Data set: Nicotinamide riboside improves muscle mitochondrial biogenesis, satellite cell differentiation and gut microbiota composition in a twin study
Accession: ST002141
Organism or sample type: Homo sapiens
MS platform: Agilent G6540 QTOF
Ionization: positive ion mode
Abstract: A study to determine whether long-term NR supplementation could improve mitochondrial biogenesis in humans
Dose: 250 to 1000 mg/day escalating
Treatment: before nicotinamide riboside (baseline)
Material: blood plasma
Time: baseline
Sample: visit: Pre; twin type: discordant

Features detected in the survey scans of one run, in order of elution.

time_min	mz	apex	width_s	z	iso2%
2.37	453.400	7.1e2	23	-	-
2.37	199.128	6.3e2	18	-	-
2.37	381.342	5.8e2	4	-	-
2.37	363.314	4.9e2	4	-	-
2.37	148.112	4.8e2	5	-	-
2.38	363.309	7.0e2	3	-	-
2.38	195.149	4.8e2	3	-	-
2.39	226.178	6.9e2	7	-	-
2.39	440.383	4.6e2	14	-	-
2.40	521.271	4.3e2	4	-	-
2.41	155.081	6.6e2	5	-	-
2.41	290.285	5.0e2	9	-	-
2.41	171.150	4.8e2	25	-	-
2.41	162.129	3.8e2	5	-	-
2.42	227.210	5.7e2	3	-	-
2.42	234.222	5.3e2	21	-	-
2.43	212.144	1.5e3	14	-	-
2.43	311.314	1.1e3	20	-	-
2.43	203.062	5.9e2	5	-	-
2.43	325.201	4.6e2	7	-	-
2.43	710.206	4.2e2	43	-	-
2.44	243.288	1.1e3	14	-	-
2.44	336.312	1.0e3	6	-	-
2.44	223.218	4.3e2	18	-	-
2.44	133.076	4.1e2	4	-	-
2.44	236.940	3.8e2	9	-	-
2.45	131.162	4.8e2	16	-	-
2.45	354.337	3.9e2	7	-	-
2.46	523.288	8.9e2	4	-	-
2.46	242.222	7.5e2	29	-	-
2.46	358.092	5.9e2	12	-	-
2.46	62.929	4.1e2	10	-	-
2.46	224.177	3.8e2	10	-	-
2.47	326.145	8.5e2	4	-	-
2.47	139.049	6.8e2	5	-	-
2.47	675.674	5.5e2	9	-	-
2.47	408.329	4.7e2	5	-	-
2.47	364.309	3.8e2	6	-	-
2.48	193.141	6.9e2	8	-	-
2.48	381.339	4.6e2	6	-	-
2.48	176.142	4.5e2	5	-	-
2.48	257.222	4.3e2	12	-	-
2.48	629.503	3.9e2	12	-	-
2.49	210.162	6.3e2	11	-	-
2.49	396.357	4.2e2	11	-	-
2.50	513.416	8.5e2	9	-	-
2.50	488.299	7.6e2	7	-	-
2.50	158.118	6.6e2	2	-	-
2.50	126.109	4.6e2	4	-	-
2.50	308.266	4.0e2	5	-	-
2.51	313.328	4.9e2	3	-	-
2.51	256.175	4.5e2	6	-	-
2.52	209.164	5.0e2	12	-	-
2.52	528.432	4.4e2	12	-	-
2.52	158.964	4.4e2	6	-	-
2.52	171.148	4.1e2	10	-	-
2.53	498.399	4.9e2	10	-	-
2.53	354.337	4.1e2	5	-	-
2.53	430.293	4.0e2	4	-	-
2.54	540.447	1.7e3	38	-	-
2.54	378.325	7.9e2	34	-	-
2.54	585.475	6.0e2	16	-	-
2.54	364.140	5.5e2	5	-	-
2.54	538.542	4.3e2	12	-	-
2.55	199.130	8.0e2	12	-	-
2.55	229.198	6.8e2	20	-	-
2.55	193.145	5.3e2	4	-	-
2.55	277.080	5.1e2	4	-	-
2.55	185.164	4.7e2	4	-	-
2.55	157.170	4.6e2	13	-	-
2.56	260.150	1.5e3	4	-	-
2.56	255.098	4.8e2	5	-	-
2.56	141.102	4.1e2	10	-	-
2.56	224.129	3.9e2	7	-	-
2.56	490.209	3.9e2	3	-	-
2.56	369.347	3.8e2	11	-	-
2.56	524.368	3.7e2	7	-	-
2.57	189.160	7.2e2	5	-	-
2.57	114.128	5.8e2	5	-	-
2.57	210.160	5.5e2	4	-	-
2.57	158.067	5.4e2	27	-	-
2.57	408.331	5.1e2	2	-	-
2.57	426.367	4.8e2	5	-	-
2.57	142.097	4.6e2	13	-	-
2.57	410.346	4.0e2	10	-	-
2.57	115.086	3.8e2	6	-	-
2.58	359.124	9.5e2	5	-	-
2.58	161.137	7.7e2	2	-	-
2.58	182.101	6.7e2	4	-	-
2.58	358.095	5.5e2	7	-	-
2.58	105.042	4.6e2	9	-	-
2.59	122.081	1.6e3	9	-	-
2.59	302.197	1.3e3	6	-	-
2.59	259.015	1.2e3	5	-	-
2.59	381.342	6.2e2	7	-	-
2.59	300.039	5.9e2	6	-	-
2.59	759.572	5.6e2	8	-	-
2.59	330.095	5.3e2	7	-	-
2.59	156.113	4.8e2	9	-	-
2.59	178.089	4.5e2	5	-	-
2.59	213.144	4.1e2	5	-	-
2.60	190.050	1.6e3	4	-	-
2.60	628.498	8.2e2	20	-	-
2.60	707.491	7.5e2	27	1	-
2.60	195.149	7.1e2	19	-	-
2.60	428.384	6.8e2	11	-	-
2.60	162.128	5.6e2	26	-	-
2.60	196.143	4.3e2	7	-	-
2.60	325.201	3.7e2	6	-	-
2.61	282.281	7.3e2	4	-	-
2.61	312.156	7.1e2	13	-	-
2.61	406.326	3.7e2	7	-	-
2.62	382.378	9.0e2	9	-	-
2.62	145.985	8.3e2	50	-	-
2.62	365.344	7.2e2	23	-	-
2.62	266.222	7.1e2	8	-	-
2.62	266.174	6.2e2	9	-	-
2.62	114.091	4.5e2	18	-	-
2.62	155.118	3.8e2	5	-	-
2.64	208.134	4.5e2	9	-	-
2.65	428.338	1.1e3	11	-	-
2.65	425.364	7.6e2	5	-	-
2.65	168.125	5.6e2	9	-	-
2.65	601.473	5.2e2	13	-	-
2.65	708.499	5.1e2	10	-	-
2.66	351.327	7.7e2	12	-	-
2.66	294.250	3.8e2	6	-	-
2.67	209.102	1.3e3	4	-	-
2.67	628.502	7.1e2	5	-	-
2.67	226.128	5.0e2	6	-	-
2.67	422.348	4.4e2	25	-	-
2.67	372.277	3.9e2	9	-	-
2.68	385.349	5.1e2	13	-	-
2.68	92.934	4.4e2	7	-	-
2.69	231.085	9.8e2	5	-	-
2.69	274.016	5.4e2	12	-	-
2.69	280.238	4.7e2	22	-	-
2.70	336.318	7.3e2	7	-	-
2.70	498.399	5.6e2	4	-	-
2.71	391.342	7.1e2	12	-	-
2.71	659.509	4.5e2	7	-	-
2.72	484.410	5.4e2	12	-	-
2.72	299.137	5.3e2	6	-	-
2.73	243.133	9.6e2	10	-	-
2.73	615.487	7.1e2	42	-	-
2.73	262.252	6.9e2	5	-	-
2.73	679.511	5.0e2	47	-	-
2.73	128.080	4.8e2	10	-	-
2.73	181.134	4.4e2	8	-	-
2.74	192.102	4.0e2	5	-	-
2.74	782.563	4.0e2	5	-	-
2.75	282.279	7.0e2	16	-	-
2.75	688.520	4.3e2	24	-	-
2.75	330.097	4.0e2	5	-	-
2.76	168.122	6.6e2	14	-	-
2.76	557.444	6.3e2	14	-	-
2.76	142.096	5.5e2	9	-	-
2.76	406.328	4.3e2	4	-	-
2.76	290.281	3.8e2	7	-	-
2.77	237.233	6.8e2	3	-	-
2.77	89.060	4.2e2	16	-	-
2.77	153.138	4.0e2	10	-	-
2.78	322.286	8.6e2	22	-	-
2.78	289.290	7.0e2	9	-	-
2.78	318.189	6.4e2	4	-	-
2.78	257.224	5.9e2	5	-	-
2.78	256.263	4.5e2	4	-	-
2.79	227.174	1.4e3	21	-	-
2.79	490.209	6.9e2	5	-	-
2.79	565.566	6.1e2	17	-	-
2.79	364.306	5.5e2	10	-	-
2.80	364.198	5.1e2	4	-	-
2.80	484.412	4.8e2	6	-	-
2.80	566.570	4.5e2	9	-	-
2.80	472.373	4.0e2	13	-	-
2.80	494.808	4.0e2	3	-	-
2.81	208.133	5.5e2	6	-	-
2.81	385.348	4.9e2	12	-	-
2.81	236.939	3.9e2	10	-	-
2.82	158.118	1.1e3	4	-	-
2.82	129.102	8.1e2	4	-	-
2.83	887.564	7.5e2	7	1	-
2.83	157.133	7.2e2	39	-	-
2.83	440.380	5.5e2	22	-	-
2.83	262.255	4.7e2	6	-	-
2.83	288.228	4.3e2	6	-	-
2.83	147.983	4.3e2	10	-	-
2.84	931.527	7.4e2	6	1	-
2.84	181.169	4.7e2	8	-	-
2.84	174.128	3.9e2	10	-	-
2.85	425.368	7.5e2	15	-	-
2.85	195.185	6.7e2	13	-	-
2.85	181.132	5.7e2	5	-	-
2.85	300.201	5.3e2	25	-	-
2.85	408.332	4.2e2	19	-	-
2.85	211.170	3.7e2	4	-	-
2.86	309.297	5.8e2	16	-	-
2.86	319.283	4.6e2	18	-	-
2.86	223.217	3.9e2	9	-	-
2.86	144.102	3.9e2	10	-	-
2.87	180.102	7.1e2	4	-	-
2.87	226.179	5.9e2	6	-	-
2.87	386.124	4.8e2	24	-	-
2.88	625.516	5.7e2	7	-	-
2.88	155.118	5.1e2	25	-	-
2.88	255.207	4.2e2	7	-	-
2.89	600.468	1.3e3	4	-	-
2.89	513.419	7.7e2	32	-	-
2.89	363.314	4.4e2	6	-	-
2.89	289.295	4.0e2	3	-	-
2.90	262.252	6.8e2	8	-	-
2.90	76.075	5.9e2	5	-	-
2.90	153.139	4.7e2	12	-	-
2.91	193.142	6.4e2	16	-	-
2.91	538.536	5.8e2	17	-	-
2.91	406.329	4.1e2	5	-	-
2.92	212.145	1.3e3	12	-	-
2.92	199.129	8.2e2	32	-	-
2.92	251.154	5.7e2	5	-	-
2.92	209.166	5.0e2	6	-	-
2.92	213.145	4.5e2	13	-	-
2.92	198.158	4.4e2	7	-	-
2.92	334.135	3.9e2	9	-	-
2.93	146.118	4.7e2	4	-	-
2.93	340.349	4.3e2	10	-	-
2.93	195.147	4.0e2	12	-	-
2.94	312.326	1.1e3	12	1	-
2.94	496.336	6.6e2	6	-	-
2.94	243.134	6.5e2	14	-	-
2.94	716.550	5.1e2	13	-	-
2.95	145.134	1.6e3	4	-	-
2.95	599.505	1.4e3	4	-	-
2.95	114.065	1.4e3	20	-	-
2.95	409.371	1.0e3	3	-	-
2.95	276.196	9.1e2	15	-	-
2.95	166.086	5.7e2	9	-	-
2.95	365.344	5.5e2	7	-	-
2.95	158.068	5.3e2	20	-	-
2.95	114.091	4.9e2	20	-	-
2.95	672.524	4.5e2	10	-	-
2.95	181.132	4.5e2	6	-	-
2.95	398.374	3.9e2	18	-	-
2.96	881.516	6.1e2	5	1	-
2.96	156.113	4.1e2	35	-	-
2.96	283.176	4.1e2	9	-	-
2.97	222.112	4.7e2	10	-	-
2.99	139.123	1.4e3	25	-	-
2.99	378.325	9.6e2	6	-	-
2.99	226.184	5.3e2	9	-	-
2.99	224.126	5.2e2	4	-	-
2.99	392.340	4.9e2	6	-	-
2.99	347.315	4.6e2	32	-	-
2.99	334.306	4.2e2	6	-	-
2.99	288.231	4.0e2	5	-	-
3.00	336.316	8.5e2	5	-	-
3.00	364.309	4.0e2	7	-	-
3.01	109.076	6.7e2	7	-	-
3.01	454.374	5.2e2	23	-	-
3.01	520.333	4.7e2	7	-	-
3.02	122.054	8.6e2	19	-	-
3.02	319.284	6.2e2	9	-	-
3.02	585.475	4.6e2	32	-	-
3.02	243.137	4.1e2	10	-	-
3.02	169.133	3.8e2	7	-	-
3.03	171.148	5.0e2	4	-	-
3.03	601.470	4.5e2	23	-	-
3.04	351.329	7.0e2	10	-	-
3.04	644.493	6.6e2	27	-	-
3.04	337.141	6.1e2	13	-	-
3.04	158.963	6.0e2	9	-	-
3.04	234.224	5.0e2	6	-	-
3.04	251.157	4.9e2	4	-	-
3.04	300.205	4.4e2	7	-	-
3.05	214.179	7.0e2	4	-	-
3.05	199.182	4.1e2	9	-	-
3.06	194.118	2.0e3	109	-	-
3.06	242.222	6.9e2	9	-	-
3.06	197.128	6.2e2	10	-	-
3.06	210.160	5.5e2	20	-	-
3.06	168.124	5.3e2	6	-	-
3.06	352.330	4.3e2	4	-	-
3.06	224.177	4.2e2	5	-	-
3.06	528.433	4.1e2	15	-	-
3.07	227.173	1.1e3	23	-	-
3.07	381.340	7.1e2	24	-	-
3.07	123.055	5.9e2	10	-	-
3.07	172.097	5.3e2	6	-	-
3.07	231.169	5.2e2	7	-	-
3.07	150.112	5.0e2	9	-	-
3.07	410.347	4.6e2	12	-	-
3.07	659.516	4.1e2	21	-	-
3.07	354.336	3.8e2	6	-	-
3.08	600.469	1.0e3	22	-	-
3.08	333.300	8.7e2	12	-	-
3.08	174.125	4.7e2	10	-	-
3.08	115.086	3.9e2	12	-	-
3.08	157.169	3.8e2	5	-	-
3.09	395.356	1.3e3	106	-	-
3.09	243.207	7.0e2	5	-	-
3.09	472.373	5.0e2	12	-	-
3.10	114.055	8.9e2	9	-	-
3.10	119.089	7.2e2	6	-	-
3.10	557.440	4.9e2	15	-	-
3.11	181.134	6.4e2	7	-	-
3.11	428.382	5.5e2	9	-	-
3.11	372.272	5.4e2	4	-	-
3.11	603.535	5.3e2	7	-	-
3.11	325.201	4.5e2	18	-	-
3.11	385.351	4.1e2	4	-	-
3.12	86.909	1.8e3	4	-	-
3.12	469.393	1.2e3	23	-	-
3.12	428.387	7.4e2	7	-	-
3.12	266.223	7.1e2	24	-	-
3.12	344.227	3.8e2	8	-	-
3.13	272.232	8.4e2	6	-	-
3.13	708.497	4.7e2	24	-	-
3.14	125.938	1.2e3	4	-	-
3.14	168.123	6.6e2	12	-	-
3.14	234.222	6.5e2	4	-	-
3.14	257.223	5.1e2	15	-	-
3.14	127.935	4.7e2	4	-	-
3.15	199.132	7.5e2	10	-	-
3.15	239.149	7.4e2	29	-	-
3.15	139.050	5.2e2	8	-	-
3.15	396.332	4.8e2	6	-	-
3.15	538.539	4.8e2	9	-	-
3.15	208.169	4.8e2	8	-	-
3.15	289.294	4.4e2	14	-	-
3.15	213.141	4.1e2	13	-	-
3.16	312.325	8.7e2	14	-	-
3.16	453.398	8.0e2	49	-	-
3.16	628.500	7.0e2	26	-	-
3.16	702.537	6.6e2	12	-	-
3.16	557.446	4.9e2	11	-	-
3.16	193.141	3.9e2	9	-	-
3.17	391.341	7.3e2	4	-	-
3.17	282.278	6.1e2	8	-	-
3.17	363.310	6.0e2	23	-	-
3.17	285.297	5.9e2	9	-	-
3.17	195.184	4.4e2	5	-	-
3.17	147.983	4.2e2	7	-	-
3.19	378.322	6.4e2	8	-	-
3.19	162.112	4.1e2	4	-	-
3.19	251.152	3.9e2	3	-	-
3.20	229.200	4.1e2	4	-	-
3.20	396.359	4.1e2	26	-	-
3.21	312.160	4.9e2	4	-	-
3.21	659.510	3.9e2	9	-	-
3.22	336.316	7.6e2	4	-	-
3.22	359.123	6.4e2	5	-	-
3.22	262.253	5.2e2	17	-	-
3.22	243.205	4.9e2	4	-	-
3.22	131.163	3.8e2	6	-	-
3.23	497.425	5.8e2	6	-	-
3.23	162.127	5.7e2	10	-	-
3.23	316.323	5.2e2	7	-	-
3.23	236.939	3.8e2	6	-	-
3.23	645.492	3.8e2	4	-	-
3.24	60.080	5.8e2	7	-	-
3.26	190.912	1.1e3	3	-	-
3.26	112.895	9.0e2	2	-	-
3.26	230.188	7.3e2	6	-	-
3.26	237.231	5.1e2	16	-	-
3.27	701.408	1.1e3	4	-	-
3.27	274.873	8.3e2	3	-	-
3.27	575.490	7.0e2	9	-	-
3.27	281.093	5.9e2	5	-	-
3.27	195.185	4.2e2	7	-	-
3.28	376.298	9.0e2	2	-	-
3.28	526.754	6.2e2	2	-	-
3.28	1116.486	5.7e2	2	-	-
3.28	864.599	4.6e2	2	-	-
3.28	603.522	3.8e2	9	-	-
3.29	183.005	8.4e2	5	-	-
3.29	422.304	7.9e2	6	-	-
3.30	1218.411	1.2e3	6	-	-
3.30	385.270	1.2e3	9	-	-
3.30	1134.451	1.1e3	7	-	-
3.30	630.686	1.0e3	5	-	-
3.30	798.608	9.9e2	6	-	-
3.30	965.533	8.4e2	6	-	-
3.30	376.806	7.9e2	7	-	-
3.30	546.726	7.3e2	7	-	-
3.30	1174.935	4.0e2	2	2	-
3.31	1214.415	1.7e3	6	1	-
3.31	1382.338	1.2e3	7	1	-
3.31	966.532	1.1e3	6	-	-
3.31	1089.474	9.7e2	5	1	54
3.31	1554.259	8.6e2	6	1	46
3.31	1174.433	8.5e2	6	1	62
3.31	1005.518	8.0e2	6	-	-
3.31	1258.397	7.8e2	6	1	-
3.31	1551.262	5.9e2	6	-	-
3.31	265.130	5.9e2	4	-	-
3.31	837.585	5.5e2	5	1	-
3.31	1388.337	5.4e2	3	-	-
3.32	1300.373	2.2e3	7	1	54
3.32	156.042	1.9e3	9	-	-
3.32	882.569	1.2e3	6	-	-
3.32	1470.295	1.1e3	7	1	43
